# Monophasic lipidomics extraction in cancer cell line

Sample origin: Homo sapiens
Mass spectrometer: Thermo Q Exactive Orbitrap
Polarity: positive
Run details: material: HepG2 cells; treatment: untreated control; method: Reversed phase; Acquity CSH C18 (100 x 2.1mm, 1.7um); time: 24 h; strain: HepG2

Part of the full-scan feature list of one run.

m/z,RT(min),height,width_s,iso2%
686.5732,9.90,1.5e6,6,14
601.5197,9.90,1.5e6,6,7
618.5828,9.90,1.4e6,5,9
598.5416,9.90,8.7e5,6,-
663.5687,9.90,8.3e5,6,-
843.7403,9.90,6.7e5,5,-
657.4866,9.90,6.1e5,7,-
910.4919,9.90,5.4e5,9,-
605.5244,9.90,4.7e5,6,-
662.5722,9.90,4.5e5,6,-
1100.4308,9.90,4.2e5,9,-
619.5297,9.90,4.2e5,6,-
664.5890,9.90,4.2e5,8,-
576.5705,9.90,3.4e5,7,-
691.5292,9.90,2.9e5,6,-
650.5727,9.90,2.3e5,6,-
574.5565,9.92,3.6e6,4,-
784.5864,9.92,2.5e6,8,-
844.5813,9.92,8.6e5,5,-
614.5496,9.92,6.3e5,5,-
648.5574,9.92,5.6e5,6,-
806.5655,9.92,3.3e5,10,-
705.6877,9.92,3.3e5,7,-
650.6199,9.92,3.3e5,4,-
600.5737,9.92,3.2e5,5,-
661.5608,9.92,3.2e5,6,-
678.6065,9.92,2.9e5,8,-
705.6259,9.92,2.7e5,4,-
766.5793,9.92,2.6e5,8,-
964.5413,9.92,2.4e5,5,-
874.6699,9.92,2.3e5,5,-
796.5861,9.93,5.6e6,5,-
679.6719,9.93,2.7e6,5,13
693.6873,9.93,7.5e5,5,-
818.5647,9.93,5.4e5,4,-
706.6344,9.93,3.9e5,12,-
848.6527,9.94,2.8e6,6,18
712.5878,9.94,7.0e5,6,-
845.6128,9.94,3.1e5,21,-
832.6108,9.95,2.1e5,11,-
866.6636,9.96,2.9e6,10,17
821.6502,9.96,2.4e6,5,-
958.7198,9.96,1.4e6,5,-
980.7007,9.96,7.9e5,5,19
1159.5453,9.96,2.4e5,4,-
616.6029,9.96,2.1e5,6,-
825.6552,9.96,2.1e5,5,-
1131.5501,9.96,2.0e5,5,-
831.6948,9.97,3.5e6,6,15
919.6280,9.97,1.3e6,5,19
1150.7841,9.97,9.9e5,5,25
746.6066,9.97,9.8e5,5,-
1172.7653,9.97,7.0e5,4,23
844.6089,9.97,6.5e5,22,-
808.6656,9.97,6.4e5,6,20
818.6420,9.97,5.6e5,6,-
941.6112,9.97,4.6e5,5,-
1154.7617,9.97,3.8e5,6,23
1039.5875,9.97,3.4e5,6,-
1137.5657,9.97,3.1e5,5,-
813.6847,9.98,4.7e6,7,15
679.4324,9.98,2.7e5,8,-
1159.7188,9.98,2.5e5,6,-
798.6386,9.99,2.1e6,7,-
932.7046,9.99,1.7e6,4,20
954.6863,9.99,9.2e5,4,21
914.5270,9.99,5.2e5,19,-
915.5938,9.99,2.3e5,6,-
537.4882,9.99,2.1e5,6,-
782.6517,10.01,1.2e6,5,-
795.6349,10.01,1.0e6,5,-
893.6132,10.01,8.6e5,6,-
848.6163,10.01,6.3e5,9,22
805.6801,10.01,4.6e5,5,-
572.5257,10.01,4.5e5,5,-
1124.7675,10.01,3.3e5,5,-
577.4811,10.01,3.1e5,6,-
1013.5718,10.01,2.0e5,6,-
964.7300,10.02,4.5e5,5,-
986.7136,10.02,2.6e5,5,-
707.6387,10.02,2.1e5,12,-
622.6514,10.02,2.0e5,20,-
828.6484,10.03,5.3e6,7,14
772.6232,10.03,4.0e6,7,-
1070.7040,10.03,2.9e6,5,24
990.7465,10.03,2.3e6,6,21
1114.6677,10.03,1.2e6,5,29
1012.7281,10.03,1.1e6,6,22
1092.6862,10.03,7.3e5,5,21
972.7354,10.03,3.4e5,6,-
1146.3280,10.03,3.1e5,4,-
822.6387,10.05,1.1e6,5,-
735.5744,10.05,8.9e5,8,-
825.6858,10.06,2.6e6,6,14
563.5050,10.06,6.8e5,6,-
668.6202,10.06,4.5e5,7,-
756.5540,10.06,4.0e5,7,-
650.6096,10.06,2.7e5,6,-
640.5892,10.06,2.5e5,8,-
860.6176,10.06,2.1e5,4,-
804.5918,10.08,3.6e6,5,17
798.6022,10.08,2.3e6,8,-
598.5420,10.08,2.2e6,6,10
580.5676,10.08,1.7e6,5,9
603.4972,10.08,1.5e6,5,10
812.6628,10.08,1.2e6,5,-
834.6438,10.08,7.4e5,5,20
826.5737,10.08,6.6e5,5,17
562.5573,10.08,6.4e5,5,-
820.5828,10.08,4.8e5,8,-
667.6706,10.08,3.8e5,5,-
794.6500,10.08,3.6e5,5,-
619.4711,10.08,3.0e5,6,-
946.5329,10.08,2.1e5,4,-
748.6232,10.09,1.8e6,6,13
682.6355,10.09,2.7e5,8,-
624.5934,10.09,2.3e5,5,-
681.6881,10.09,2.1e5,6,-
829.6816,10.10,3.2e6,6,-
662.5732,10.10,1.7e6,8,-
590.5493,10.10,9.4e5,5,-
667.5290,10.10,6.5e5,8,12
612.6061,10.10,2.6e5,5,-
834.6023,10.10,2.2e5,5,-
335.9925,10.10,2.2e5,36,-
790.6331,10.11,2.3e6,8,14
655.6726,10.11,2.2e6,5,11
810.6020,10.11,8.3e5,5,-
669.6881,10.11,8.2e5,5,14
652.6732,10.11,5.9e5,7,-
782.5694,10.11,4.5e5,18,-
776.5582,10.11,4.4e5,5,-
565.5683,10.11,4.2e5,8,-
786.6480,10.11,3.9e5,5,-
666.6881,10.11,3.4e5,7,-
808.6283,10.11,3.0e5,4,-
550.5545,10.11,2.7e5,5,-
754.5762,10.12,2.0e6,5,12
784.5870,10.12,1.8e6,5,-
629.5130,10.12,1.1e6,7,10
644.5992,10.12,9.0e5,9,-
594.5833,10.12,8.1e5,6,-
589.5202,10.12,4.4e5,6,-
806.5680,10.12,2.7e5,5,-
893.6834,10.12,2.4e5,11,-
624.5577,10.13,2.2e6,7,9
731.7045,10.13,2.7e5,10,-
645.4863,10.13,2.1e5,6,-
844.6885,10.15,8.7e5,5,18
694.6360,10.15,2.8e5,8,-
646.6147,10.16,1.7e6,5,11
803.6660,10.16,6.4e5,5,-
736.7670,10.16,4.9e5,7,13
892.6804,10.16,4.1e5,11,-
649.6618,10.16,3.4e5,6,-
1134.7884,10.16,2.0e5,5,-
1130.6724,10.16,2.0e6,5,22
816.6486,10.16,1.8e6,6,-
970.7205,10.16,1.7e6,4,20
1026.6866,10.16,5.9e5,4,24
854.6648,10.16,5.7e5,7,16
664.6252,10.16,4.9e5,5,-
776.6744,10.16,3.6e5,5,-
303.2257,10.16,2.6e5,27,-
770.6505,10.16,2.2e5,5,-
774.6389,10.18,2.8e6,5,12
784.6673,10.18,8.7e5,5,10
596.5992,10.18,4.4e5,9,-
750.7836,10.18,2.6e5,7,-
806.6487,10.18,2.0e5,5,-
758.6523,10.19,2.1e6,5,12
824.6539,10.19,1.8e6,5,13
620.5990,10.19,1.2e6,5,10
638.6095,10.19,9.0e5,5,10
1108.7739,10.19,3.6e5,5,26
1130.7548,10.19,2.9e5,5,27
714.5877,10.19,2.6e5,6,-
289.2099,10.19,2.1e5,36,-
962.7161,10.20,3.9e6,5,22
984.6978,10.20,2.7e6,5,19
850.6699,10.20,1.9e6,5,15
1054.7093,10.20,1.6e6,4,25
780.6336,10.20,6.1e5,5,-
612.5940,10.20,5.5e5,6,-
996.7339,10.20,5.5e5,5,20
1104.6563,10.20,5.3e5,5,24
944.7043,10.20,4.3e5,5,-
974.7523,10.21,9.2e5,5,21
1098.6746,10.21,5.8e5,5,26
1076.6915,10.21,3.5e5,5,27
918.6945,10.21,2.0e5,8,-
686.5735,10.22,1.6e6,5,-
691.5287,10.22,6.3e5,6,-
916.6790,10.22,3.5e5,5,-
606.5835,10.23,1.2e6,5,9
452.8446,10.23,7.1e5,24,-
794.6440,10.23,3.8e5,7,-
588.5737,10.23,3.6e5,5,-
430.8626,10.23,3.4e5,23,-
693.6879,10.23,2.9e5,5,-
580.5678,10.24,4.8e6,4,9
562.5570,10.24,1.9e6,5,8
667.6722,10.24,1.1e6,5,-
681.6883,10.24,5.8e5,5,13
824.6168,10.24,5.1e5,11,-
670.7814,10.24,3.1e5,22,-
602.5496,10.24,2.9e5,5,-
799.6418,10.24,2.5e5,5,-
382.8663,10.25,1.5e6,20,-
392.9429,10.25,3.7e5,27,-
398.8407,10.25,2.4e5,24,-
414.9251,10.25,2.4e5,25,-
262.9072,10.26,1.1e6,24,-
600.8032,10.26,5.8e5,18,-
502.8258,10.26,4.7e5,19,-
480.8440,10.26,4.2e5,19,-
594.7860,10.26,3.7e5,21,-
496.8076,10.26,3.6e5,19,-
354.8672,10.26,3.1e5,25,-
302.1449,10.26,2.8e5,25,-
622.7850,10.26,2.8e5,10,-
618.5835,10.26,2.7e5,5,-
616.7691,10.26,2.7e5,19,-
890.6648,10.26,2.3e5,5,-
249.2539,10.26,2.2e5,22,-
636.5576,10.27,3.0e6,6,10
866.6647,10.27,2.1e6,6,19
641.5128,10.27,1.6e6,6,10
474.8266,10.27,6.4e5,23,-
572.8041,10.27,4.4e5,23,-
692.7629,10.27,3.1e5,19,-
778.6550,10.27,2.4e5,4,-
714.7454,10.27,2.2e5,9,-
548.5051,10.28,1.9e6,5,8
796.6683,10.28,1.8e6,5,15
657.4867,10.28,3.1e5,5,-
823.6668,10.28,2.8e5,5,-
706.6360,10.28,2.3e5,6,-
395.8940,10.28,2.2e5,25,-
301.1413,10.29,1.5e6,37,-
610.5783,10.29,3.9e5,5,-
373.9120,10.29,3.8e5,28,-
360.8843,10.29,3.2e5,21,-
592.5675,10.29,2.5e5,5,-
381.2834,10.29,2.4e5,40,-
812.7242,10.29,2.2e5,9,-
798.6028,10.30,2.2e6,5,14
840.6481,10.30,1.9e6,6,-
828.6928,10.30,1.3e6,4,17
836.6172,10.30,5.9e5,4,-
820.5824,10.30,4.9e5,4,-
413.2668,10.30,4.6e5,28,-
263.2696,10.30,3.8e5,23,-
650.5732,10.30,3.1e5,8,-
770.6519,10.31,2.3e6,5,15
667.5286,10.31,1.2e6,5,12
802.5742,10.31,5.5e5,3,-
793.6381,10.31,3.9e5,8,-
806.6067,10.31,3.5e5,5,-
614.5886,10.31,3.2e5,4,-
752.6410,10.31,3.2e5,4,-
752.5666,10.31,2.6e5,43,-
683.5023,10.31,2.5e5,5,-
775.6703,10.33,4.2e6,5,13
662.5728,10.33,3.1e6,6,12
780.5918,10.33,2.5e6,4,12
632.5991,10.33,1.3e6,4,-
730.5760,10.33,7.1e5,5,-
719.7038,10.33,5.0e5,3,-
424.3639,10.33,3.5e5,197,-
732.6505,10.33,3.0e5,3,-
733.7201,10.33,2.6e5,4,-
1114.6765,10.34,8.2e5,3,27
688.5872,10.34,7.1e5,5,-
810.6021,10.34,6.8e5,5,-
607.5859,10.34,3.2e5,3,-
693.6861,10.34,2.3e5,4,-
994.7161,10.35,4.1e6,5,19
758.2223,10.35,2.3e6,5,54
1151.5782,10.35,1.3e6,6,18
1173.5627,10.35,8.3e5,6,14
1167.5448,10.35,3.3e5,6,-
1005.1173,10.35,2.5e5,3,-
1062.0826,10.35,2.5e5,3,-
990.6170,10.35,2.1e5,4,-
1053.6009,10.36,1.2e6,6,23
814.2836,10.36,8.4e5,6,-
1145.5599,10.36,6.2e5,6,-
748.5856,10.36,2.7e5,14,-
795.6752,10.36,2.3e5,6,-
816.5667,10.36,2.3e5,6,-
862.6646,10.36,2.2e5,6,-
648.6284,10.36,2.0e5,8,-
1047.5851,10.37,6.7e5,6,-
954.7211,10.37,6.3e5,6,30
801.6536,10.37,5.4e5,6,-
871.7400,10.37,5.1e5,5,-
475.3075,10.37,4.7e5,4,-
426.3189,10.37,3.9e5,4,-
949.6122,10.37,3.5e5,5,-
1075.5827,10.37,2.8e5,7,-
1002.1052,10.37,2.8e5,3,-
952.6198,10.37,2.7e5,3,-
937.6076,10.37,2.7e5,9,-
526.4322,10.37,2.6e5,145,-
897.6375,10.37,2.1e5,4,-
851.6384,10.38,1.3e6,6,24
812.6142,10.38,5.3e5,10,-
881.6437,10.38,5.0e5,3,-
582.5827,10.38,4.2e5,6,-
941.6226,10.38,2.8e5,4,-
1069.5701,10.38,2.5e5,6,-
831.6980,10.38,2.2e5,4,-
1050.5883,10.38,2.1e5,3,-
955.6234,10.39,1.8e6,6,13
832.6572,10.39,5.4e5,5,-
814.0691,10.39,4.0e5,6,-
968.6995,10.41,5.6e6,5,18
928.7083,10.41,9.9e5,4,24
838.6281,10.41,7.9e5,8,-
984.6746,10.41,3.4e5,5,-
622.6128,10.41,2.9e5,6,-
1121.9986,10.41,2.5e5,247,-
978.7459,10.41,2.4e5,3,-
929.1173,10.41,2.2e5,6,-
1138.7817,10.41,2.2e5,4,-
1002.7415,10.42,6.4e5,5,-
1088.6626,10.42,5.8e5,6,-
714.6053,10.42,5.5e5,5,-
787.0873,10.42,4.4e5,6,-
826.6276,10.42,4.4e5,8,-
1004.7573,10.42,2.3e5,4,-
907.6274,10.43,3.9e6,5,16
1160.0025,10.43,3.6e6,4,29
1125.5619,10.43,6.7e5,6,-
936.6039,10.43,3.8e5,10,-
788.2384,10.43,3.7e5,4,-
732.5900,10.43,3.4e5,6,-
1186.0190,10.44,6.2e6,4,31
607.4700,10.44,1.5e6,4,-
929.6079,10.44,1.2e6,6,23
1027.5859,10.44,8.8e5,6,16
569.5135,10.44,8.5e5,4,-
630.6181,10.44,8.3e5,14,12
711.4535,10.44,7.0e5,6,-
604.6040,10.44,6.7e5,8,-
1147.5447,10.44,6.1e5,5,-
1119.5458,10.44,5.0e5,5,-
1021.5703,10.44,4.9e5,5,-
786.6389,10.44,4.0e5,7,-
774.6014,10.44,3.5e5,10,-
628.5887,10.44,2.9e5,3,-
870.6231,10.44,2.6e5,11,-
1049.5675,10.44,2.5e5,4,-
682.5735,10.44,2.2e5,3,-
600.5560,10.44,2.0e5,4,-
901.3876,10.44,2.0e5,3,-
391.2846,10.46,3.1e6,192,-
839.6994,10.46,2.2e6,7,21
892.6773,10.46,8.6e5,5,-
874.6322,10.46,8.3e5,5,-
656.6170,10.46,6.4e5,5,-
864.6380,10.46,6.2e5,8,-
1182.0718,10.46,2.8e5,3,-
920.6361,10.46,2.4e5,11,-
808.6660,10.48,4.5e6,5,-
595.5305,10.48,3.3e6,5,8
990.7444,10.48,1.9e6,5,24
626.5714,10.48,9.5e5,5,-
1012.7260,10.48,8.8e5,5,19
646.6132,10.48,6.6e5,5,-
338.3421,10.48,5.0e5,146,-
664.6223,10.48,4.5e5,5,-
666.6381,10.48,2.2e5,6,-
633.4855,10.49,5.8e6,6,11
662.5719,10.49,4.0e6,5,11
654.6048,10.49,1.6e6,6,-
708.5885,10.49,7.8e5,5,-
968.6173,10.49,7.7e5,5,24
653.5841,10.49,6.9e5,7,-
857.4277,10.49,6.9e5,6,-
927.4068,10.49,6.1e5,6,-
668.6182,10.49,5.4e5,7,-
696.6507,10.49,5.0e5,8,-
300.1447,10.49,4.3e5,8,-
1060.5765,10.49,2.8e5,4,-
955.4028,10.49,2.6e5,7,-
1182.7937,10.49,2.5e5,4,-
1088.5756,10.49,2.3e5,4,-
818.6024,10.49,2.3e5,5,-
835.4465,10.49,2.3e5,5,-
742.6203,10.49,2.2e5,5,-
737.4707,10.50,3.0e6,6,9
824.6165,10.50,2.9e6,5,-
682.6346,10.50,1.6e6,8,15
848.6162,10.50,1.2e6,5,-
667.5275,10.50,1.2e6,5,12
688.5871,10.50,8.3e5,6,15
846.5967,10.50,7.1e5,4,-
949.3899,10.50,5.9e5,6,-
